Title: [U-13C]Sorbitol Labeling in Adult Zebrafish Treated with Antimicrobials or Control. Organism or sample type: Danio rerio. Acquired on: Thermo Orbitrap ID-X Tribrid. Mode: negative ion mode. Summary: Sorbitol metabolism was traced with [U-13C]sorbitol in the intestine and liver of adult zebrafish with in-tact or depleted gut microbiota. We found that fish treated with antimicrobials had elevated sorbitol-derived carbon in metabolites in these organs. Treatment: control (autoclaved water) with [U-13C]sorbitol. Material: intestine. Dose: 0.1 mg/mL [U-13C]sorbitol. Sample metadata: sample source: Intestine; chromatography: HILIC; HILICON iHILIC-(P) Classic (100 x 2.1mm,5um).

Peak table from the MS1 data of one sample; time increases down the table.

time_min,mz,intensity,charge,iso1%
13.58,200.947,9.4e3,-,-
13.58,279.948,4.9e3,-,-
13.58,360.934,4.4e3,-,-
13.59,372.903,4.3e4,-,-
13.59,278.986,3.5e4,-,-
13.59,178.963,2.3e4,-,-
13.59,200.945,2.2e4,-,-
13.59,418.974,2.2e4,-,-
13.59,316.898,1.5e4,-,-
13.59,173.424,1.0e4,-,-
13.59,496.879,7.6e3,-,-
13.59,157.002,5.3e3,-,-
13.59,556.900,4.7e3,-,-
13.59,197.944,3.7e3,-,-
13.59,398.901,1.6e4,-,-
13.59,322.995,9.2e3,-,-
13.59,316.888,8.5e3,-,-
13.59,344.959,7.5e3,-,-
13.59,239.997,7.5e3,-,-
13.59,426.962,7.2e3,-,-
13.59,174.948,6.6e3,-,-
13.59,338.951,4.6e3,-,-
13.59,338.870,4.5e3,-,-
13.60,403.001,4.7e4,1,11
13.60,458.923,2.4e4,1,9
13.60,282.948,1.0e4,-,-
13.60,480.905,9.1e3,-,-
13.60,142.023,8.4e3,-,-
13.60,262.955,8.1e3,-,-
13.60,295.921,4.4e3,-,-
13.61,514.844,7.8e3,-,-
13.61,540.926,5.9e3,-,-
13.62,280.946,5.7e3,-,-
13.62,299.006,4.5e3,-,-
13.62,280.985,3.7e3,-,-
13.62,141.518,3.7e3,-,-
13.62,360.990,2.4e4,1,12
13.62,223.014,1.2e4,-,-
13.62,217.005,9.6e3,-,-
13.62,225.024,8.9e3,-,-
13.62,82.003,8.1e3,-,-
13.62,567.008,4.4e3,-,-
13.63,442.993,1.0e4,-,-
13.63,120.039,7.7e3,-,-
13.63,322.003,6.8e3,-,-
13.63,223.031,4.7e3,-,-
13.63,404.998,4.4e3,-,-
13.63,508.965,4.3e3,-,-
13.64,394.885,3.5e4,-,-
13.64,143.991,3.0e4,-,-
13.64,120.038,7.9e3,-,-
13.64,262.958,5.3e3,-,-
13.64,470.034,3.7e3,-,-
13.65,485.004,1.4e4,1,16
13.65,119.038,8.5e3,-,-
13.65,546.934,7.6e3,-,-
13.65,174.968,6.9e3,-,-
13.65,127.997,6.3e3,-,-
13.65,562.908,4.7e3,-,-
13.65,140.009,4.2e3,-,-
13.65,127.001,3.9e4,-,-
13.65,116.972,1.2e4,-,-
13.65,346.019,4.2e3,-,-
13.66,387.027,1.4e5,-,-
13.66,442.949,3.4e4,1,12
13.66,524.952,8.4e3,-,-
13.66,78.959,7.7e3,-,-
13.66,551.034,7.6e3,-,-
13.66,294.908,4.8e3,-,-
13.67,360.946,1.5e5,1,5
13.67,224.023,4.6e4,1,12
13.67,382.927,3.2e4,-,-
13.67,212.914,3.1e4,-,-
13.67,469.030,2.9e4,-,-
13.67,174.953,2.8e4,-,-
13.67,196.934,1.1e4,-,-
13.67,173.423,1.1e4,-,-
13.67,492.992,7.0e3,-,-
13.67,127.997,5.3e3,-,-
13.67,82.004,4.7e3,-,-
13.67,140.519,4.1e3,-,-
13.67,141.518,4.0e3,-,-
13.68,158.990,1.8e4,-,-
13.68,112.986,1.5e4,-,-
13.68,141.048,1.2e4,-,-
13.68,141.075,1.0e4,-,-
13.68,280.948,5.6e3,-,-
13.68,73.030,5.3e3,-,-
13.68,580.874,4.3e3,-,-
13.69,263.013,1.1e5,1,6
13.69,388.030,1.2e4,-,-
13.69,257.965,3.8e3,-,-
13.69,246.981,2.6e4,1,8
13.69,416.867,2.4e4,-,-
13.69,498.871,1.2e4,-,-
13.69,157.995,7.7e3,-,-
13.70,345.016,5.8e4,-,-
13.70,300.924,3.2e4,-,-
13.70,142.996,1.6e4,-,-
13.70,279.945,1.4e4,-,-
13.70,142.024,1.2e4,-,-
13.70,119.038,7.6e3,-,-
13.70,178.973,4.4e3,-,-
13.71,464.930,1.7e4,-,-
13.71,427.019,1.6e4,-,-
13.71,410.988,1.3e4,-,-
13.71,96.961,9.6e3,-,-
13.71,198.943,8.9e3,-,-
13.71,278.934,5.5e3,-,-
13.71,197.944,4.4e3,-,-
13.72,174.953,2.3e4,-,-
13.72,196.934,9.6e3,-,-
13.72,509.023,5.2e3,-,-
13.72,257.963,5.0e3,-,-
13.72,112.052,4.4e3,-,-
13.73,328.985,1.6e4,-,-
13.74,246.983,1.9e4,-,-
13.74,140.964,1.2e4,-,-
13.74,141.030,1.0e4,-,-
13.74,141.078,7.4e3,-,-
13.74,141.051,6.8e3,-,-
13.74,116.973,6.6e3,-,-
13.74,96.970,5.2e3,-,-
13.74,140.950,4.5e3,-,-
13.74,101.025,4.2e3,-,-
13.74,141.084,3.9e3,-,-
13.77,141.021,1.3e5,-,-
13.77,141.022,5.2e4,-,-
13.77,141.024,4.3e4,-,-
13.77,305.069,4.2e3,-,-
13.78,146.966,3.8e4,-,-
13.78,174.953,2.3e4,-,-
13.79,78.959,3.0e4,-,-
13.79,116.928,3.7e3,-,-
13.80,162.984,4.2e3,-,-
13.81,174.953,2.2e4,-,-
13.81,141.048,8.5e3,-,-
13.81,141.081,4.0e3,-,-
13.81,306.029,3.7e3,-,-
13.83,182.990,9.2e3,-,-
13.83,141.027,7.6e3,-,-
13.83,103.041,4.9e3,-,-
13.83,204.971,4.3e3,-,-
13.84,196.946,8.9e3,-,-
13.85,78.959,3.7e4,-,-
13.86,112.986,1.4e5,-,-
13.87,196.934,4.7e3,-,-
13.88,78.959,3.4e4,-,-
13.88,255.235,4.5e3,-,-
13.91,89.025,5.2e4,-,-
13.91,174.953,2.3e4,-,-
13.96,174.961,6.5e4,-,-
13.96,174.961,5.5e4,-,-
13.97,114.936,1.1e4,-,-
13.98,123.902,4.7e4,-,-
13.98,141.013,1.7e4,-,-
14.02,78.959,6.2e4,-,-
14.02,130.087,1.6e4,-,-
14.02,166.975,8.2e3,-,-
14.02,174.947,6.2e3,-,-
14.03,293.178,3.6e3,-,-
14.04,78.959,7.1e4,-,-
14.04,123.903,6.7e4,-,-
14.04,174.951,1.2e4,-,-
14.05,89.025,9.4e4,-,-
14.06,119.037,5.6e3,-,-
14.06,120.038,4.9e3,-,-
14.06,272.927,4.4e3,-,-
14.08,202.079,2.2e4,-,-
14.09,125.900,3.4e4,-,-
14.09,116.935,4.8e3,-,-
14.10,114.936,1.9e4,-,-
14.10,94.981,8.6e3,-,-
14.10,120.038,6.9e3,1,11
14.11,174.961,5.8e4,-,-
14.13,118.993,4.0e3,-,-
14.14,89.025,9.2e4,-,-
14.14,123.902,8.8e4,-,-
14.14,174.952,3.0e4,-,-
14.15,125.900,3.8e4,-,-
14.15,255.235,7.3e3,-,-
14.15,117.020,4.1e3,-,-
14.15,180.030,3.9e3,-,-
14.16,278.943,5.5e3,-,-
14.16,121.031,4.2e3,-,-
14.17,68.996,2.3e4,-,-
14.18,123.902,9.1e4,-,-
14.18,118.993,6.5e3,-,-
14.18,117.019,5.8e3,-,-
14.18,88.041,3.8e3,-,-
14.19,174.961,4.8e4,-,-
14.19,156.950,5.7e3,-,-
14.21,89.025,9.9e4,-,-
14.22,127.898,3.9e3,-,-
14.23,156.949,6.4e3,-,-
14.23,256.949,4.5e3,-,-
14.24,159.114,4.1e3,-,-
14.25,89.025,1.0e5,-,-
14.25,94.981,2.9e4,-,-
14.25,174.966,6.9e3,-,-
